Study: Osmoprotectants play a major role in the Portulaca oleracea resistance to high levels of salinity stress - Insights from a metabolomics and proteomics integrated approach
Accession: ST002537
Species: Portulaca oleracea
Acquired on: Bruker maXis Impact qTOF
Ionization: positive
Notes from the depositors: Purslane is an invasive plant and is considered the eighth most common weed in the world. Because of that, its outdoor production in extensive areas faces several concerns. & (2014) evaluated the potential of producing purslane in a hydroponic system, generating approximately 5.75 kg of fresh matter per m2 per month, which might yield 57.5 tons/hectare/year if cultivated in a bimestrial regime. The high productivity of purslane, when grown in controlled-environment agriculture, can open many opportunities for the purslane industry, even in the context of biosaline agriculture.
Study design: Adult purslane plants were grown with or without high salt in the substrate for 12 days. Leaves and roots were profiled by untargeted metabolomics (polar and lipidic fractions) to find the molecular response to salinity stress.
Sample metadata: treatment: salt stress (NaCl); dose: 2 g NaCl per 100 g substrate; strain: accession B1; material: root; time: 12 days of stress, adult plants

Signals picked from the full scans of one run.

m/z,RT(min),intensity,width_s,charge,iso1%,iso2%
811.6,9.64,1.3e3,3,-,-,-
96.5,9.64,1.2e3,3,-,-,-
225.1,9.65,1.6e3,4,-,-,-
786.6,9.68,1.9e3,2,-,-,-
786.3,9.68,1.2e3,3,-,-,-
357.1,9.69,1.4e3,2,-,-,-
97.0,9.69,1.4e3,4,-,-,-
96.0,9.72,1.8e3,15,-,-,-
98.5,9.74,1.5e3,3,-,-,-
119.1,9.76,1.8e3,10,-,-,-
149.0,9.83,1.7e3,13,-,-,-
225.1,9.85,1.8e3,10,-,-,-
97.0,9.90,1.7e3,18,-,-,-
98.5,9.93,1.4e3,7,-,-,-
186.2,9.96,2.0e3,4,-,-,-
225.1,9.99,1.8e3,8,-,-,-
103.1,10.00,2.1e3,67,-,-,-
219.1,10.03,1.4e3,4,-,-,-
149.0,10.10,1.7e3,5,-,-,-
438.1,10.12,2.1e3,5,-,-,-
119.1,10.13,1.5e3,7,-,-,-
149.0,10.25,1.5e3,11,-,-,-
119.1,10.25,1.4e3,3,-,-,-
98.5,10.26,1.4e3,3,-,-,-
225.1,10.36,1.5e3,6,-,-,-
186.0,10.39,1.6e3,10,-,-,-
119.1,10.43,1.5e3,11,-,-,-
108.5,10.45,1.4e3,7,-,-,-
97.0,10.47,2.1e3,23,-,-,-
225.1,10.48,1.5e3,2,-,-,-
149.0,10.50,1.7e3,5,-,-,-
480.1,10.52,1.6e3,4,-,-,-
481.1,10.52,1.3e3,2,-,-,-
186.0,10.55,1.7e3,3,-,-,-
203.0,10.61,1.7e3,5,-,-,-
324.1,10.64,2.2e3,3,-,-,-
361.1,10.64,1.6e3,2,-,-,-
356.1,10.65,1.1e3,2,-,-,-
218.0,10.65,1.2e3,3,-,-,-
323.1,10.66,2.3e3,4,-,-,-
357.1,10.66,2.3e3,5,-,-,-
373.1,10.66,2.1e3,7,-,-,-
355.1,10.67,2.1e3,5,-,-,-
103.1,10.73,2.0e3,12,-,-,-
88.0,10.75,1.6e3,4,-,-,-
105.0,10.78,1.5e3,5,-,-,-
119.1,10.80,1.6e3,6,-,-,-
108.5,10.85,1.3e3,2,-,-,-
99.5,10.86,1.4e3,3,-,-,-
218.0,10.88,1.3e3,3,-,-,-
203.0,10.94,1.5e3,5,-,-,-
225.1,10.96,1.9e3,5,-,-,-
103.1,10.96,1.8e3,48,-,-,-
96.5,10.96,1.3e3,5,-,-,-
203.0,10.98,1.2e3,1,-,-,-
114.0,11.02,1.4e3,5,-,-,-
149.0,11.02,1.6e3,3,-,-,-
225.1,11.06,1.3e3,4,-,-,-
186.0,11.07,2.0e3,7,-,-,-
88.0,11.08,1.6e3,6,-,-,-
119.1,11.09,1.6e3,7,-,-,-
203.0,11.10,2.0e3,8,-,-,-
96.5,11.11,1.4e3,2,-,-,-
119.1,11.13,1.4e3,7,-,-,-
225.1,11.16,1.3e3,2,-,-,-
105.0,11.17,1.7e3,2,-,-,-
423.2,11.19,2.0e3,4,-,-,-
218.0,11.19,1.1e3,3,-,-,-
88.0,11.20,1.6e3,8,-,-,-
149.0,11.21,1.6e3,2,-,-,-
159.0,11.22,1.1e3,4,-,-,-
218.0,11.24,1.4e3,3,-,-,-
114.0,11.31,1.6e3,14,-,-,-
105.0,11.33,1.6e3,4,-,-,-
173.2,11.39,2.8e3,6,-,-,-
119.1,11.41,1.5e3,6,-,-,-
225.1,11.43,1.5e3,7,-,-,-
160.0,11.46,1.5e3,17,-,-,-
149.0,11.46,1.5e3,2,-,-,-
225.1,11.51,1.4e3,4,-,-,-
159.0,11.53,1.4e3,2,-,-,-
98.0,11.55,1.5e3,3,-,-,-
119.1,11.59,2.0e3,8,-,-,-
114.0,11.62,1.8e3,7,-,-,-
160.0,11.69,1.5e3,8,-,-,-
218.0,11.70,1.7e3,9,-,-,-
149.0,11.70,1.6e3,7,-,-,-
225.1,11.72,1.2e3,2,-,-,-
159.0,11.73,1.4e3,6,-,-,-
103.1,11.75,1.8e3,17,-,-,-
225.1,11.81,1.4e3,3,-,-,-
98.0,11.87,2.0e3,8,-,-,-
160.0,11.89,1.9e3,16,-,-,-
96.5,11.92,1.8e3,32,-,-,-
119.1,11.93,1.7e3,2,-,-,-
149.0,11.94,1.3e3,3,-,-,-
194.1,11.98,2.5e3,158,-,-,-
119.1,11.98,1.8e3,17,-,-,-
159.0,11.99,1.6e3,12,-,-,-
625.3,12.00,1.9e3,4,-,-,-
218.0,12.02,1.7e3,16,-,-,-
103.1,12.02,1.8e3,4,-,-,-
203.0,12.06,2.1e3,117,-,-,-
225.1,12.10,1.3e3,6,-,-,-
103.1,12.14,2.0e3,19,-,-,-
225.1,12.19,1.3e3,3,-,-,-
105.0,12.19,1.6e3,16,-,-,-
106.0,12.20,1.8e3,7,-,-,-
201.0,12.20,1.4e3,2,-,-,-
109.5,12.21,1.5e3,3,-,-,-
218.0,12.25,1.7e3,31,-,-,-
149.0,12.25,1.5e3,2,-,-,-
89.0,12.26,1.6e3,6,-,-,-
132.0,12.28,1.5e3,3,-,-,-
159.0,12.30,1.3e3,2,-,-,-
160.0,12.30,1.9e3,17,-,-,-
132.0,12.33,1.5e3,2,-,-,-
225.1,12.35,1.3e3,5,-,-,-
201.0,12.35,1.5e3,3,-,-,-
186.0,12.40,2.7e3,83,-,-,-
109.5,12.42,1.7e3,2,-,-,-
149.0,12.48,2.6e3,6,-,-,-
132.0,12.48,1.2e3,2,-,-,-
109.5,12.50,1.8e3,10,-,-,-
159.0,12.52,1.6e3,11,-,-,-
89.0,12.54,1.9e3,10,-,-,-
119.1,12.54,1.1e3,2,-,-,-
103.1,12.54,1.7e3,10,-,-,-
240.2,12.56,2.3e3,4,-,-,-
343.3,12.56,2.3e3,5,-,-,-
105.0,12.56,1.3e3,6,-,-,-
175.1,12.57,2.8e3,11,-,-,-
211.2,12.60,2.6e3,14,-,-,-
266.2,12.61,1.3e3,3,-,-,-
78.0,12.63,1.5e3,2,-,-,-
160.0,12.67,2.3e3,49,-,-,-
105.0,12.69,1.2e3,4,-,-,-
225.1,12.74,1.4e3,1,-,-,-
201.0,12.78,1.3e3,4,-,-,-
218.0,12.78,1.4e3,16,-,-,-
105.0,12.80,1.9e3,22,-,-,-
119.1,12.81,1.6e3,4,-,-,-
102.1,12.82,1.9e3,7,-,-,-
149.0,12.84,1.6e3,4,-,-,-
132.0,12.84,1.4e3,2,-,-,-
225.1,12.85,1.3e3,5,-,-,-
254.2,12.91,2.5e3,4,-,-,-
159.0,12.91,1.3e3,2,-,-,-
144.0,12.92,1.1e3,3,-,-,-
225.1,12.96,1.5e3,12,-,-,-
103.1,13.01,1.4e3,12,-,-,-
119.1,13.01,1.1e3,2,-,-,-
132.0,13.02,1.4e3,6,-,-,-
149.0,13.04,1.4e3,6,-,-,-
144.0,13.06,1.8e3,5,-,-,-
102.1,13.06,1.5e3,10,-,-,-
159.0,13.08,1.3e3,3,-,-,-
218.0,13.09,1.3e3,3,-,-,-
114.0,13.15,2.5e3,78,-,-,-
96.5,13.15,2.4e3,69,-,-,-
105.0,13.15,1.3e3,3,-,-,-
149.0,13.16,1.4e3,5,-,-,-
144.0,13.17,1.5e3,5,-,-,-
203.0,13.19,1.6e3,5,-,-,-
111.0,13.21,1.5e3,8,-,-,-
116.0,13.21,1.4e3,5,-,-,-
394.1,13.24,1.9e3,3,-,-,-
345.1,13.25,2.1e3,5,-,-,-
225.1,13.25,1.7e3,13,-,-,-
264.0,13.25,1.6e3,4,-,-,-
323.1,13.26,2.2e3,4,-,-,-
160.0,13.29,1.9e3,12,-,-,-
287.1,13.29,1.3e3,3,-,-,-
149.0,13.30,1.6e3,8,-,-,-
107.0,13.31,1.4e3,6,-,-,-
132.0,13.33,1.1e3,3,-,-,-
158.2,13.40,2.0e3,4,-,-,-
193.0,13.44,1.2e3,2,-,-,-
78.0,13.44,1.8e3,6,-,-,-
203.0,13.45,1.4e3,5,-,-,-
105.0,13.46,1.6e3,5,-,-,-
194.1,13.47,2.8e3,23,-,-,-
371.3,13.47,2.3e3,4,-,-,-
268.3,13.47,1.6e3,2,-,-,-
186.0,13.48,1.4e3,8,-,-,-
179.1,13.50,1.7e3,4,-,-,-
79.0,13.55,1.6e3,2,-,-,-
261.9,13.56,1.8e3,8,-,-,-
282.0,13.59,1.3e3,3,-,-,-
264.0,13.60,1.9e3,4,-,-,-
225.1,13.60,1.4e3,9,-,-,-
323.1,13.61,2.8e3,4,-,-,-
538.0,13.61,1.5e3,3,-,-,-
394.1,13.62,2.4e3,5,-,-,-
345.1,13.62,2.1e3,4,-,-,-
323.1,13.63,2.8e3,4,-,-,-
256.3,13.66,2.2e3,6,-,-,-
86.5,13.67,1.4e3,2,-,-,-
225.1,13.70,1.7e3,13,-,-,-
79.0,13.70,1.7e3,6,-,-,-
